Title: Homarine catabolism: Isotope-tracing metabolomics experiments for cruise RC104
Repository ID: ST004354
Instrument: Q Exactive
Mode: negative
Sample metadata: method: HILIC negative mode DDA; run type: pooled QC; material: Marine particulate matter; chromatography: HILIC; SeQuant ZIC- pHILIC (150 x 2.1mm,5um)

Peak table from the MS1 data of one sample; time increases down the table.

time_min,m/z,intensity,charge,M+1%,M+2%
11.22,202.8595,1.7e4,-,-,-
11.22,155.8645,1.2e4,-,-,-
11.24,66.0084,2.8e4,-,-,-
11.24,137.9438,2.8e4,-,-,-
11.24,163.0424,1.8e4,-,-,-
11.24,213.8619,1.6e4,-,-,-
11.24,96.7223,1.6e4,-,-,-
11.24,248.9729,1.6e4,-,-,-
11.28,166.8339,5.4e4,-,-,-
11.28,166.8357,3.6e4,-,-,-
11.28,204.8567,1.8e4,-,-,-
11.28,186.9238,1.5e4,-,-,-
11.28,193.0168,1.5e4,-,-,-
11.28,264.8363,1.2e4,-,-,-
11.30,110.9332,7.5e4,-,-,-
11.30,292.0720,4.2e4,-,-,-
11.30,243.0983,4.1e4,-,-,-
11.30,184.8932,3.8e4,-,-,-
11.30,228.9038,3.2e4,-,-,-
11.30,186.8904,2.7e4,-,-,-
11.30,115.0388,2.5e4,-,-,-
11.30,242.0795,2.5e4,-,-,-
11.30,242.8842,1.6e4,-,-,-
11.30,246.8699,1.4e4,-,-,-
11.30,173.8302,1.3e4,-,-,-
11.32,166.9270,4.7e4,-,-,-
11.32,121.0282,3.8e4,-,-,-
11.32,158.8456,3.8e4,-,-,-
11.32,161.8413,3.5e4,-,-,-
11.32,226.9066,3.3e4,-,-,-
11.32,201.8013,3.1e4,-,-,-
11.32,96.9532,2.4e4,-,-,-
11.32,168.9242,2.1e4,-,-,-
11.32,227.9072,1.6e4,-,-,-
11.32,208.9083,1.4e4,-,-,-
11.32,159.8441,1.4e4,-,-,-
11.35,136.8620,8.2e4,-,-,-
11.35,209.9483,6.0e4,-,-,-
11.35,152.9467,5.7e4,-,-,-
11.35,171.8310,4.2e4,-,-,-
